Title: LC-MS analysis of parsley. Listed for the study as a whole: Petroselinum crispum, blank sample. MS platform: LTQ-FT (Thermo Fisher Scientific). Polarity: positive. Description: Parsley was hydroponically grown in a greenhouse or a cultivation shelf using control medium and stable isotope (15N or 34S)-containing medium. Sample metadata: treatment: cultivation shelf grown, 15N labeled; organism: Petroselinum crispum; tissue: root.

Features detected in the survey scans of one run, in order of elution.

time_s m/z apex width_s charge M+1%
1222 409.0187 4.5e4 18 1 12
1225 550.1968 1.6e4 22 1 41
1227 778.1070 2.5e4 19 1 47
1227 571.1261 1.9e4 27 1 20
1230 587.0895 1.6e4 27 1 23
1232 523.2143 1.7e4 31 1 24
1237 473.2348 9.6e4 46 1 16
1250 480.1419 7.5e4 18 1 6
1250 650.2099 2.4e4 18 2 49
1250 310.5758 2.3e4 16 - -
1250 480.6439 2.1e4 16 - -
1253 619.1396 8.8e4 16 1 16
1253 618.1432 1.5e4 16 - -
1268 517.2252 2.4e4 20 1 20
1271 423.0899 3.2e4 19 1 12
1271 742.2965 2.9e4 22 1 15
1271 786.2865 1.4e4 15 1 32
1273 403.1575 3.5e4 19 1 12
1273 430.1917 1.3e4 23 1 16
1278 522.0924 1.9e4 20 1 30
1283 360.1498 1.4e4 102 - -
1286 470.1080 1.7e4 22 1 21
1286 417.1965 1.3e4 22 1 18
1293 509.1628 1.3e4 21 1 20
1304 513.1553 1.3e4 24 1 17
1348 489.2068 3.6e4 167 - -
1370 698.3052 9.6e4 60 1 26
1370 379.0997 6.0e4 172 1 10
1370 719.2356 3.7e4 76 - -
1370 703.2618 2.6e4 62 1 24
1372 359.1675 5.6e4 174 1 11
1380 523.2148 1.8e4 51 1 24
1388 495.1835 1.6e4 11 1 16
1407 465.1721 9.6e4 11 1 15
1412 475.2143 3.3e4 24 1 20
1423 503.2450 9.3e4 13 1 17
1425 388.1808 4.3e4 11 1 12
1439 183.0781 4.9e4 15 1 9
1441 525.1930 7.2e4 18 1 19
1441 661.2085 1.8e4 18 1 27
1444 183.0781 3.7e4 18 1 11
1444 371.1229 3.1e4 15 1 14
1446 423.1082 2.4e4 34 1 12
1457 385.1386 1.7e4 32 1 16
1460 486.0966 3.0e4 21 - -
1465 273.0891 1.8e4 13 1 10
1467 475.2147 2.7e4 21 1 14
1470 611.2303 1.4e4 21 1 24
1486 544.1153 4.5e4 19 - -
1489 484.0975 9.3e4 21 1 7
1491 523.2167 1.8e4 20 - -
1494 705.2414 4.9e4 22 - -
1494 530.1879 3.1e4 17 1 9
1494 259.0817 2.1e4 7 1 11
1494 707.7389 1.3e4 17 - -
1496 737.2741 7.6e4 10 1 19
1496 1048.3822 7.2e4 12 2 68
1496 427.1459 6.4e4 12 1 12
1496 700.2576 6.2e4 15 2 46
1496 877.8101 5.4e4 12 - -
1496 471.1853 5.3e4 15 1 10
1496 622.2578 4.9e4 10 1 9
1496 489.2086 4.4e4 22 - -
1496 363.1269 4.2e4 20 1 9
1496 341.1450 3.7e4 15 1 9
1496 870.3264 3.5e4 12 2 53
1496 1045.3811 3.1e4 17 1 33
1496 549.2409 2.9e4 12 1 13
1496 397.1354 2.2e4 10 - -
1496 1047.8813 2.1e4 15 - -
1496 559.1894 2.1e4 10 - -
1496 725.2483 2.0e4 17 1 19
1496 830.3540 2.0e4 12 1 40
1496 529.1785 1.9e4 10 - -
1496 962.3975 1.7e4 12 1 53
1496 957.2790 1.7e4 10 1 38
1496 863.3335 1.5e4 15 2 83
1496 417.1982 1.5e4 12 1 14
1496 869.3178 1.5e4 10 - -
1496 661.2214 1.5e4 10 - -
1496 503.1988 1.5e4 12 1 16
1496 1033.4033 1.4e4 12 2 70
1499 1074.3346 4.8e4 17 1 40
1499 368.1047 3.2e4 22 1 5
1499 698.2843 2.3e4 17 1 64
1499 358.1650 2.3e4 17 - -
1499 451.1385 1.3e4 12 - -
1503 394.0566 2.9e4 28 1 17
1503 883.2516 1.8e4 12 1 22
1503 324.2070 1.5e4 337 - -
1508 543.0981 1.9e4 18 1 19
1514 496.1660 2.6e4 16 - -
1516 362.2013 1.8e4 13 2 29
1516 520.2237 1.3e4 21 - -
1519 382.2611 4.3e4 13 1 19
1522 391.2037 1.9e4 16 2 33
1527 385.1383 9.6e4 14 1 13
1530 416.1758 3.5e4 35 1 13
1541 569.1180 1.4e4 11 1 18
1544 419.1309 3.7e4 11 1 15
1557 358.1710 3.0e4 13 1 7
1565 541.1187 2.2e4 13 1 11
1568 371.1103 3.0e4 36 1 13
1568 595.1636 2.9e4 11 1 15
1568 324.2070 1.7e4 83 - -
1574 496.1657 5.6e4 14 1 25
1574 507.1557 1.7e4 11 1 11
1576 611.1657 9.0e4 25 1 22
1576 416.1759 6.6e4 14 1 11
1576 417.1734 1.5e4 14 1 9
1576 339.0922 1.3e4 14 1 11
1582 553.1479 2.4e4 23 1 18
1597 239.0583 2.9e4 20 1 5
1599 351.0871 3.4e4 17 1 10
1605 483.0647 1.3e4 17 1 13
1617 371.1099 5.3e4 20 1 11
1617 537.1810 1.5e4 23 1 15
1617 610.1691 1.4e4 12 - -
1623 553.1475 4.5e4 12 1 17
1623 328.1965 1.6e4 12 1 10
1626 351.0872 3.1e4 12 1 10
1637 474.1809 8.7e4 26 1 13
1637 495.1103 5.1e4 26 1 13
1637 411.1130 4.0e4 20 1 11
1637 502.2126 3.1e4 23 1 14
1637 475.1789 1.9e4 23 1 5
1637 393.1027 1.7e4 20 1 10
1643 312.1288 2.6e4 14 1 8
1643 340.1602 2.0e4 17 1 11
1646 460.2387 3.0e4 20 1 14
1654 537.1819 2.0e4 14 1 13
1657 509.0907 2.6e4 19 1 13
1657 637.2112 1.7e4 19 1 24
1657 516.1928 1.6e4 16 1 14
1660 407.0822 3.9e4 19 1 11
1660 842.3149 1.9e4 13 1 27
1660 320.1344 1.4e4 22 1 11
1662 747.2697 2.1e4 13 1 22
1665 393.1161 6.3e4 16 1 10
1665 373.1898 5.2e4 16 - -
1665 295.1026 4.2e4 16 - -
1665 401.2216 3.1e4 16 1 4
1665 762.2246 2.7e4 13 - -
1665 731.2959 2.5e4 16 1 21
1665 559.1968 2.3e4 10 2 34
1665 377.1423 2.0e4 16 - -
1668 411.1136 5.2e4 13 1 12
1668 666.2820 4.1e4 13 1 9
1668 495.1116 2.5e4 13 1 16
1668 615.1719 1.5e4 42 1 19
1668 502.2138 1.4e4 13 - -
1670 475.1799 1.8e4 13 1 12
1670 623.2319 1.6e4 13 1 19
1670 312.1292 1.5e4 16 - -
1673 460.2390 4.0e4 13 1 13
1681 324.2071 2.8e4 46 - -
1686 517.2587 4.4e4 13 2 40
1686 694.3358 2.1e4 10 2 62
1686 265.0920 1.6e4 8 - -
1689 425.0929 9.6e4 13 1 9
1689 393.1161 8.3e4 15 1 10
1689 295.1026 6.9e4 15 1 7
1689 762.2247 6.5e4 13 1 18
1689 559.1966 6.0e4 10 2 37
1689 731.2956 4.8e4 13 1 23
1689 408.0717 3.9e4 18 1 11
1689 747.2698 3.6e4 13 1 22
1689 377.1423 3.3e4 15 1 8
1689 736.2729 3.1e4 10 2 55
1689 473.1145 2.7e4 18 1 11
1689 382.1201 2.7e4 15 - -
1689 407.0826 2.5e4 13 1 9
1689 913.3511 2.3e4 10 1 28
1689 487.2031 2.2e4 10 1 9
1689 355.1604 1.8e4 15 1 9
1689 733.2722 1.6e4 15 1 18
1689 728.2872 1.3e4 10 1 17
1691 527.1066 3.6e4 21 1 13
1691 842.3158 1.6e4 13 1 34
1694 637.2115 3.2e4 15 1 19
1699 320.1340 2.5e4 10 1 9
1701 469.1828 7.9e4 14 1 19
1701 511.1419 4.0e4 11 1 16
1701 490.2126 2.5e4 14 1 16
1701 495.1679 2.1e4 11 - -
1704 639.2615 2.1e4 14 1 23
1704 473.1860 1.7e4 16 1 18
1714 324.2064 5.5e4 18 1 18
1717 310.1529 3.5e4 14 2 25
1717 313.1257 1.8e4 7 1 14
1719 457.2002 5.8e4 14 2 29
1719 383.1677 3.5e4 14 1 14
1719 391.1187 1.5e4 17 1 16
1722 525.1448 7.3e4 12 1 14
1722 340.1601 6.6e4 12 1 10
1722 606.2236 6.4e4 10 1 13
1722 497.1135 6.2e4 12 1 13
1722 543.1554 5.4e4 12 1 13
1722 479.1031 4.6e4 12 1 12
1722 642.1085 3.9e4 12 1 29
